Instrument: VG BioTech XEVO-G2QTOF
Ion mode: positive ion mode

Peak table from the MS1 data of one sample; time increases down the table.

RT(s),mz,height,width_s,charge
6,145.928,2.4e2,5,-
6,184.987,4.5e2,2,-
7,163.941,3.7e2,9,-
8,117.935,3.2e2,2,-
8,186.979,1.3e2,5,-
8,145.956,1.7e2,4,-
9,145.931,2.5e2,6,-
9,107.949,1.7e2,4,-
9,153.127,1.6e2,3,-
10,145.954,1.8e2,4,-
10,130.009,1.7e2,4,-
10,139.963,2.5e2,6,-
10,171.995,1.5e2,3,-
12,163.944,3.3e2,5,-
12,146.936,1.6e2,3,-
12,159.970,3.6e2,5,-
12,142.960,2.1e2,8,-
13,183.987,1.3e2,3,-
13,184.985,2.7e2,3,-
13,136.951,1.6e2,2,-
14,199.990,1.3e2,2,-
15,159.966,4.2e2,7,-
15,117.931,2.0e2,3,-
15,130.010,1.4e2,2,-
15,114.969,1.3e2,7,-
16,163.940,3.9e2,4,-
16,182.961,1.9e2,5,-
17,96.961,2.1e2,2,-
17,156.968,1.9e2,7,-
17,171.990,1.9e2,2,-
17,153.129,1.4e2,2,-
17,158.002,3.3e2,6,-
17,147.929,1.7e2,2,-
18,149.933,1.3e2,2,-
18,107.950,1.9e2,5,-
18,145.952,1.3e2,4,-
18,159.970,3.5e2,4,-
19,182.966,1.4e2,3,-
19,147.930,1.3e2,3,-
19,149.929,1.3e2,6,-
21,97.968,2.9e2,5,-
21,128.948,3.4e2,4,-
22,146.937,1.6e2,3,-
22,145.930,2.5e2,6,-
22,157.998,1.8e2,5,-
22,223.062,1.5e2,4,-
22,107.950,2.5e2,3,-
22,118.938,2.5e2,5,-
22,130.006,1.8e2,5,-
23,161.971,2.0e2,3,-
23,131.927,1.4e2,1,-
23,236.940,1.4e2,1,-
24,163.936,2.3e2,2,-
24,169.974,1.4e2,3,-
24,147.930,1.3e2,4,-
24,142.964,2.4e2,2,-
24,96.961,2.2e2,4,-
25,187.965,1.4e2,2,-
26,142.960,2.9e2,5,-
26,158.004,2.5e2,3,-
26,187.961,1.3e2,1,-
27,182.965,1.5e2,5,-
27,146.936,1.3e2,3,-
27,143.959,4.3e2,8,-
27,102.014,1.4e2,2,-
28,159.965,3.9e2,8,-
28,145.953,2.0e2,4,-
28,154.965,1.7e2,5,-
30,145.927,2.5e2,4,-
30,171.991,1.9e2,6,-
30,97.969,1.8e2,3,-
30,146.937,1.4e2,5,-
31,100.932,1.3e2,4,-
32,142.957,2.2e2,7,-
32,129.957,1.3e2,2,-
32,130.007,1.8e2,10,-
32,258.882,1.3e2,2,-
33,158.001,3.2e2,3,-
33,136.953,1.3e2,2,-
33,96.962,1.9e2,2,-
34,145.930,2.2e2,4,-
34,159.973,1.3e2,3,-
34,184.984,2.7e2,9,-
34,107.949,1.8e2,2,-
34,145.926,1.8e2,3,-
34,186.983,1.6e2,3,-
35,161.969,1.7e2,2,-
35,149.932,1.4e2,3,-
35,163.938,2.7e2,6,-
35,146.940,1.4e2,3,-
36,130.010,1.4e2,9,-
37,147.931,1.3e2,8,-
37,117.935,3.3e2,5,-
37,187.960,1.7e2,3,-
38,139.964,2.6e2,4,-
39,142.963,2.3e2,4,-
40,163.940,3.2e2,7,-
40,159.967,2.7e2,6,-
40,156.966,2.4e2,7,-
40,107.952,2.1e2,5,-
40,154.966,1.3e2,6,-
40,142.958,2.0e2,2,-
41,118.946,1.9e2,5,-
41,96.961,1.4e2,7,-
41,139.959,1.3e2,3,-
41,171.992,1.4e2,1,-
41,145.954,1.4e2,4,-
41,113.967,1.3e2,1,-
42,117.932,2.2e2,3,-
44,228.965,3.7e2,4,-
45,66.018,4.1e2,3,-
45,413.927,3.4e2,3,-
46,94.545,2.3e2,6,-
53,304.144,3.8e2,5,-
53,141.960,2.0e2,9,-
53,274.933,1.9e2,9,-
56,97.028,4.2e2,6,-
56,486.031,4.1e2,4,-
56,233.981,3.2e2,9,-
56,231.027,3.1e2,4,-
56,187.003,2.7e2,8,-
56,70.067,2.6e2,8,-
56,113.023,2.2e2,6,-
56,410.006,2.0e2,6,-
56,109.030,1.8e2,6,-
56,158.117,1.3e2,8,-
57,70.065,3.9e2,6,-
57,163.058,3.9e2,5,-
57,115.040,3.6e2,7,-
57,69.033,3.0e2,4,-
57,144.101,2.8e2,5,-
57,558.090,2.8e2,6,-
57,572.068,1.8e2,4,-
57,523.982,1.6e2,4,-
58,490.181,3.8e2,7,-
58,97.031,3.2e2,8,-
58,130.084,2.4e2,5,-
58,324.013,2.0e2,12,-
58,114.056,1.9e2,7,-
58,495.012,1.6e2,6,-
58,279.038,1.5e2,8,-
58,271.081,1.4e2,5,-
59,304.065,4.2e2,5,-
59,368.001,3.8e2,9,-
59,162.021,3.8e2,6,-
59,405.008,2.6e2,6,-
59,664.105,2.1e2,7,-
60,233.062,3.6e2,5,-
60,216.964,2.0e2,9,-
60,228.117,1.7e2,10,-
60,204.084,1.4e2,11,-
61,291.017,2.2e2,6,-
61,216.969,2.2e2,8,-
61,206.103,1.5e2,11,-
64,323.978,1.3e2,7,-
65,89.025,3.5e2,7,-
65,274.934,2.0e2,3,-
65,130.964,1.3e2,5,-
66,172.059,2.2e2,6,-
66,291.022,2.1e2,2,-
66,159.943,1.8e2,3,-
66,405.003,1.7e2,4,-
66,310.082,3.9e2,7,-
67,300.051,3.6e2,3,-
67,293.013,3.2e2,7,-
67,130.967,1.3e2,3,-
67,278.949,1.3e2,4,-
67,229.975,2.7e2,10,-
67,150.077,2.4e2,2,-
67,278.971,2.1e2,6,-
67,72.079,1.6e2,4,-
67,275.975,1.6e2,2,-
67,206.954,1.3e2,7,-
67,115.039,1.6e2,9,-
67,143.035,1.6e2,4,-
68,143.033,2.9e2,2,-
68,131.029,1.7e2,2,-
68,172.057,1.5e2,16,-
68,89.022,3.4e2,4,-
68,319.982,2.0e2,3,-
68,251.070,2.0e2,5,-
68,116.072,1.7e2,7,-
68,140.996,1.4e2,4,-
69,264.110,2.9e2,3,-
69,229.971,2.8e2,6,-
69,277.027,2.6e2,8,-
69,177.957,2.3e2,1,-
69,264.104,1.9e2,4,-
69,187.001,1.5e2,6,-
69,381.188,1.4e2,6,-
69,189.037,2.3e2,8,-
69,85.027,1.6e2,8,-
70,302.062,3.8e2,6,-
70,113.963,3.3e2,7,-
70,229.950,2.8e2,3,-
70,364.977,2.1e2,4,-
70,113.021,2.1e2,3,-
70,285.912,1.6e2,4,-
71,131.035,4.5e2,5,-
71,381.180,1.9e2,4,-
